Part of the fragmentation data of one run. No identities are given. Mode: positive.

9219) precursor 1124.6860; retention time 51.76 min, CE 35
	994.5532, 7
	995.5699, 6
	1037.6970, 4
	1038.6543, 4
	1065.6836, 100
	1066.6410, 95
	1095.6835, 3
	1096.7769, 4
	1105.6714, 23
	1106.6545, 25

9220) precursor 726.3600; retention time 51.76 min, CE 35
	593.6706, 10
	595.7202, 10
	596.4617, 83
	609.2733, 32
	611.5262, 10
	612.3647, 12
	613.4130, 100
	614.4532, 25
	707.5271, 64
	708.2400, 43

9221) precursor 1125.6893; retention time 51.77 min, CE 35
	995.6681, 6
	996.7104, 5
	1038.6398, 2
	1039.7129, 4
	1066.6067, 83
	1067.6084, 100
	1096.6219, 3
	1097.6755, 3
	1106.6556, 18
	1107.6829, 23

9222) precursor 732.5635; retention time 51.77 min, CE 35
	521.3934, 5
	547.1526, 3
	552.4771, 7
	570.3556, 100
	611.1449, 4
	620.3727, 37
	710.0210, 3
	714.4984, 9
	715.4763, 5
	723.0070, 4

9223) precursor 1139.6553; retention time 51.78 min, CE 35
	914.5756, 1
	1010.5375, 4
	1053.5492, 2
	1081.5724, 100
	1082.5835, 2
	1111.5392, 2
	1121.5583, 39
	1122.5310, 1

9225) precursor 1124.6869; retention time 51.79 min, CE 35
	994.5593, 6
	995.5851, 7
	1037.6609, 3
	1038.6121, 4
	1065.6780, 75
	1066.6428, 100
	1095.5281, 2
	1096.6410, 4
	1105.6063, 16
	1106.6921, 24

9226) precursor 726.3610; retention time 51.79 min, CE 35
	361.3978, 21
	525.8889, 25
	612.2071, 20
	613.4919, 54
	627.5225, 29
	638.1724, 18
	640.4238, 29
	707.3203, 100
	708.2115, 23
	709.5556, 27

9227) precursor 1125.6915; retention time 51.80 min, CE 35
	995.7004, 7
	996.6566, 6
	1038.5807, 4
	1039.5927, 4
	1066.0637, 16
	1066.8018, 100
	1067.6753, 93
	1097.7290, 4
	1106.6703, 20
	1107.6707, 26

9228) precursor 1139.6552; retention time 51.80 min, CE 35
	914.5344, 2
	1010.5074, 4
	1053.6069, 3
	1081.5958, 100
	1082.6846, 2
	1111.6074, 2
	1121.5930, 38

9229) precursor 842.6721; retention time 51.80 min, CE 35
	662.5537, 11
	680.4022, 100
	681.1525, 4
	711.3600, 2
	746.9578, 2
	777.7654, 2
	809.4610, 1
	823.7326, 2
	824.6204, 5
	825.5038, 1

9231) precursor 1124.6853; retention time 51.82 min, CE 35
	994.5886, 8
	995.6329, 7
	1037.5977, 3
	1038.6616, 5
	1065.6702, 84
	1066.6602, 100
	1095.7170, 3
	1096.6895, 3
	1105.6808, 19
	1106.6852, 25

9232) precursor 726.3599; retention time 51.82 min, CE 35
	421.2380, 24
	473.4717, 26
	555.1193, 21
	596.3958, 20
	613.2049, 100
	627.6343, 32
	631.4478, 29
	654.4686, 22
	707.3878, 51
	708.5804, 34

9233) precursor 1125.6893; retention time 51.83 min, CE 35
	995.6658, 5
	996.5963, 7
	1038.6523, 3
	1039.6328, 5
	1065.7987, 6
	1066.6467, 68
	1067.6130, 100
	1097.7452, 4
	1106.6086, 14
	1107.6255, 26

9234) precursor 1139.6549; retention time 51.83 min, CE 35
	914.4161, 2
	1010.6182, 5
	1053.6331, 3
	1080.9524, 7
	1081.6240, 100
	1082.6752, 2
	1111.7290, 4
	1121.6073, 41

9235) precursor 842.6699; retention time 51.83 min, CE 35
	616.4116, 2
	640.4722, 2
	644.6709, 2
	662.4374, 10
	680.4216, 100
	692.8271, 1
	695.4632, 1
	711.3708, 4
	777.6525, 2
	824.5409, 15

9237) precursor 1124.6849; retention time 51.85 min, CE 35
	994.5665, 7
	995.6235, 6
	1037.5725, 3
	1038.5942, 3
	1065.6615, 100
	1066.6427, 89
	1095.6794, 3
	1096.7568, 3
	1105.6863, 22
	1106.6560, 26

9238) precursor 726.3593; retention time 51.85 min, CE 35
	456.4103, 13
	473.8978, 10
	514.3608, 11
	596.3421, 68
	597.7343, 14
	609.4483, 38
	613.2866, 100
	614.4972, 43
	707.3565, 11
	708.3293, 43

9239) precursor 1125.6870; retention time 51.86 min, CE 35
	995.6372, 5
	996.6372, 6
	1038.8230, 2
	1039.6522, 4
	1065.7764, 6
	1066.6562, 58
	1067.6149, 100
	1097.6953, 4
	1106.6252, 13
	1107.6970, 27

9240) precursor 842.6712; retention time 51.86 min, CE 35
	520.2983, 2
	644.4474, 3
	662.6161, 12
	680.5295, 100
	696.2651, 2
	712.0464, 2
	768.3489, 3
	797.8672, 2
	819.3332, 2
	824.3220, 5

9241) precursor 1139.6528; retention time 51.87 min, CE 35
	914.4811, 1
	1010.5435, 4
	1053.6548, 2
	1081.5858, 100
	1082.6028, 3
	1111.6896, 2
	1121.6335, 36

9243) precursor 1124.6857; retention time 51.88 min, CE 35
	994.5609, 6
	995.6068, 7
	1037.5668, 3
	1038.6467, 4
	1065.6332, 71
	1066.5938, 100
	1067.7183, 3
	1096.7377, 3
	1105.6382, 15
	1106.6385, 25

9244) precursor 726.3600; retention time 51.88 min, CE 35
	259.3042, 5
	275.2545, 3
	317.1868, 6
	375.4321, 6
	558.4667, 4
	596.3467, 100
	609.2719, 17
	613.4189, 53
	707.7145, 17
	708.4372, 37

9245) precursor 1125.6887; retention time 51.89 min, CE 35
	995.6415, 3
	996.6122, 6
	1038.6262, 2
	1039.6453, 4
	1063.7495, 2
	1066.6040, 49
	1067.6351, 100
	1097.6953, 4
	1106.6489, 9
	1107.7129, 26

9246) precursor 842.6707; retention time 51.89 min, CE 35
	587.5567, 1
	662.5558, 13
	680.4170, 100
	681.0839, 3
	708.5538, 1
	711.9438, 1
	793.6917, 2
	802.6013, 2
	819.2587, 3
	824.6617, 4

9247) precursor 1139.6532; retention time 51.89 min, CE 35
	879.4498, 1
	914.3517, 2
	1010.6681, 3
	1053.5946, 2
	1081.5668, 100
	1082.5502, 2
	1111.5251, 2
	1121.0134, 3
	1121.6321, 34

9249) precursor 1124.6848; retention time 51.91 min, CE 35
	864.4653, 2
	994.5304, 3
	995.7065, 7
	1038.7089, 3
	1065.8068, 31
	1066.6288, 100
	1067.6321, 3
	1096.6147, 4
	1105.8096, 7
	1106.6635, 28

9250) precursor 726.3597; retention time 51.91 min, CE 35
	596.4916, 27
	612.5823, 36
	613.4838, 100
	614.2997, 28
	627.6479, 43
	654.4014, 23
	682.1326, 23
	707.3586, 42
	708.6838, 30
	711.0124, 35

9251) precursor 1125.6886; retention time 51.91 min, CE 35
	995.6497, 7
	996.6409, 7
	1039.6721, 4
	1066.0312, 17
	1066.8206, 84
	1067.6769, 100
	1096.6284, 3
	1097.6626, 4
	1106.5924, 18
	1107.6677, 32

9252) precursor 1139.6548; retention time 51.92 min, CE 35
	1010.5986, 4
	1053.5662, 2
	1081.5863, 100
	1082.6497, 3
	1111.6211, 3
	1121.5913, 35
	1122.7561, 1

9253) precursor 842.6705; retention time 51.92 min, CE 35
	360.1965, 1
	555.3464, 1
	565.5045, 1
	569.9159, 1
	595.1552, 1
	662.6890, 6
	680.4291, 100
	810.4519, 2
	823.7414, 1
	824.6551, 6

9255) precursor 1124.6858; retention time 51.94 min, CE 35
	864.5315, 2
	994.5911, 4
	995.6763, 8
	1038.6123, 4
	1065.6250, 46
	1066.6604, 100
	1067.6147, 2
	1096.7566, 5
	1105.6689, 10
	1106.6498, 25

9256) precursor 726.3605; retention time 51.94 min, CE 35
	335.2064, 30
	336.3335, 43
	467.2641, 17
	515.4218, 26
	601.7590, 21
	612.2354, 18
	614.2531, 29
	634.5411, 45
	655.2491, 36
	707.5615, 100

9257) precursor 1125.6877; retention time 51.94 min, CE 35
	995.7090, 7
	996.6053, 6
	1038.7998, 3
	1039.6776, 3
	1065.8851, 10
	1066.6138, 82
	1067.6309, 100
	1097.7233, 3
	1106.5873, 21
	1107.5940, 27

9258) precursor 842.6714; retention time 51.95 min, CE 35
	548.3413, 3
	591.5650, 1
	644.2781, 2
	662.5638, 12
	680.4044, 100
	688.2747, 1
	739.9316, 1
	777.1921, 1
	816.0331, 2
	824.5296, 7

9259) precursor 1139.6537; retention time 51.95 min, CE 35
	1010.6854, 4
	1053.5725, 3
	1081.5962, 100
	1082.6360, 2
	1111.6477, 2
	1121.5857, 37
	1122.4425, 1

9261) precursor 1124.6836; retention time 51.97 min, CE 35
	994.5864, 7
	995.5833, 7
	1037.6023, 3
	1038.6306, 4
	1065.6079, 83
	1066.6294, 100
	1095.6399, 3
	1096.6426, 3
	1105.6866, 20
	1106.6562, 25

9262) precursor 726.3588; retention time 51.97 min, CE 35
	467.5657, 6
	582.2538, 6
	595.9254, 15
	596.5566, 100
	600.4155, 6
	609.2006, 12
	613.4631, 63
	614.5204, 9
	707.6503, 64
	708.5407, 51

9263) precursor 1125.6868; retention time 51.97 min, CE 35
	995.6309, 7
	996.5781, 5
	1038.7048, 4
	1065.9365, 13
	1066.7030, 100
	1067.6305, 83
	1096.6377, 4
	1097.6140, 3
	1106.7125, 21
	1107.6688, 23

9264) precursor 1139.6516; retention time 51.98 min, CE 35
	879.5347, 1
	914.4867, 1
	1010.6040, 3
	1053.6428, 3
	1081.5627, 100
	1082.6807, 2
	1111.6605, 4
	1121.6035, 37
	1122.5442, 1

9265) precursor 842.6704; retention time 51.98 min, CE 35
	662.5511, 10
	680.4889, 100
	681.1305, 2
	750.3013, 1
	786.5461, 2
	824.4023, 8
	826.4113, 2

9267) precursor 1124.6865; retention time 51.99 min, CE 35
	994.5774, 4
	995.6338, 7
	1037.6006, 2
	1038.6479, 4
	1065.6355, 59
	1066.6309, 100
	1067.6370, 3
	1096.7336, 4
	1105.6492, 13
	1106.6459, 26

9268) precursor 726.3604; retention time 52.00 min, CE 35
	251.2821, 27
	471.6758, 26
	499.3608, 28
	504.0562, 24
	512.9723, 39
	545.1673, 29
	612.3719, 85
	613.5240, 100
	614.6924, 36
	707.7576, 50

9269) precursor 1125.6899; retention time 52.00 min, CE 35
	995.7811, 4
	996.6101, 6
	1038.7510, 3
	1039.5898, 4
	1065.8489, 5
	1066.6442, 59
	1067.6013, 100
	1097.6721, 4
	1106.6282, 14
	1107.6448, 29

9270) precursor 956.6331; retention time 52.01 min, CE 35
	337.2574, 5
	534.8649, 6
	541.2975, 7
	597.4534, 21
	611.1609, 16
	615.4478, 100
	668.4236, 17
	669.4344, 5
	759.3330, 7
	773.2521, 6

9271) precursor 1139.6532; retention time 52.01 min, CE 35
	914.5035, 1
	1010.5232, 4
	1053.5411, 3
	1081.5554, 100
	1082.5292, 2
	1111.6921, 3
	1121.6377, 37
	1122.7231, 1

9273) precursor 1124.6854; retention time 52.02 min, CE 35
	863.6310, 2
	994.5833, 6
	995.5471, 6
	1037.7407, 3
	1038.6670, 5
	1065.7031, 71
	1066.6433, 100
	1096.6479, 4
	1105.8124, 17
	1106.6802, 23

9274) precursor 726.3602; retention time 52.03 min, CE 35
	421.4647, 19
	520.7413, 42
	574.1889, 17
	596.6047, 29
	612.4182, 32
	613.4863, 98
	614.5864, 18
	618.2313, 29
	698.6408, 22
	707.5332, 100

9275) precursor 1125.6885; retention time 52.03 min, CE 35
	995.5760, 8
	996.6051, 7
	1038.7719, 3
	1039.6869, 4
	1065.9906, 13
	1066.6721, 100
	1067.6353, 93
	1096.7010, 4
	1106.6068, 24
	1107.6115, 23

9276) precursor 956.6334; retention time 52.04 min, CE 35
	342.9285, 10
	520.1265, 11
	593.6547, 17
	615.4753, 100
	669.1592, 15
	684.9426, 16
	750.3107, 12
	893.7974, 15
	937.5978, 26
	940.0622, 18

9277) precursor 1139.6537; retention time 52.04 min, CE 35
	879.5505, 1
	914.5746, 1
	1010.5090, 5
	1053.5441, 4
	1081.0574, 11
	1081.6587, 100
	1082.6663, 3
	1111.6620, 2
	1121.6428, 47
	1122.6583, 1

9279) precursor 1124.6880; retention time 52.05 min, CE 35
	994.4973, 4
	995.6604, 7
	1037.6072, 2
	1038.6345, 3
	1065.6881, 64
	1066.6481, 100
	1095.6235, 2
	1096.6100, 4
	1105.6362, 15
	1106.6174, 27

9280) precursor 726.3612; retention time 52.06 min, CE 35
	297.9944, 14
	514.4758, 10
	596.3093, 100
	609.2761, 27
	613.2961, 76
	614.2969, 37
	628.6302, 21
	669.7426, 12
	707.7667, 89
	708.6337, 65

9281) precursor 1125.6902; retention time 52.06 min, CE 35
	995.6163, 7
	996.7118, 4
	1038.7201, 3
	1039.7163, 3
	1066.6249, 100
	1067.6271, 70
	1096.6304, 3
	1097.6196, 3
	1106.6008, 22
	1107.6589, 20

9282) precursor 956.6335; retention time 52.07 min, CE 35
	431.2623, 13
	610.1551, 12
	615.4358, 100
	684.1097, 13
	862.9275, 23
	880.6545, 14
	883.4006, 12
	910.7695, 12
	911.7494, 13
	938.6240, 18

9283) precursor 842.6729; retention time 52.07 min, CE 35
	589.2974, 1
	644.2881, 2
	648.1556, 1
	662.5595, 17
	680.5078, 100
	707.4761, 2
	712.1558, 1
	778.1644, 2
	819.2541, 2
	824.5866, 9

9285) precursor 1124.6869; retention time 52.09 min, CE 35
	994.6262, 7
	995.6046, 6
	1037.6929, 3
	1038.7567, 5
	1065.6602, 90
	1066.5980, 100
	1095.6450, 4
	1096.6136, 4
	1105.6378, 21
	1106.6284, 25

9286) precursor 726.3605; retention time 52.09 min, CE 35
	336.1317, 6
	352.3091, 10
	596.4323, 100
	597.4866, 11
	609.1419, 19
	613.5127, 61
	658.3162, 9
	692.7957, 10
	707.7265, 42
	708.4227, 58

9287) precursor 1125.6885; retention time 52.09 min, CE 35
	995.7289, 7
	996.6335, 6
	1038.5615, 4
	1066.0342, 19
	1066.7188, 100
	1067.6313, 97
	1096.6531, 4
	1097.6895, 4
	1106.6445, 26
	1107.6838, 25

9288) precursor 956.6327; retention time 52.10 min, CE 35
	434.3729, 9
	541.8088, 8
	597.4681, 11
	615.5064, 100
	677.4066, 15
	799.6053, 15
	843.5159, 8
	867.4536, 9
	895.6017, 12
	940.0139, 11

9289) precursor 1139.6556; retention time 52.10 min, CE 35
	914.4958, 1
	1010.5118, 5
	1053.6213, 3
	1081.6100, 100
	1082.6489, 2
	1111.6035, 3
	1121.5393, 41

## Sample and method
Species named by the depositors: Brassica oleracea var. capitata
Instrument: LTQ-FT (Thermo Fisher Scientific)
This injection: cultivar: Satsuki Jouou; organism: Brassica oleracea var. capitata; tissue: leaf
Title: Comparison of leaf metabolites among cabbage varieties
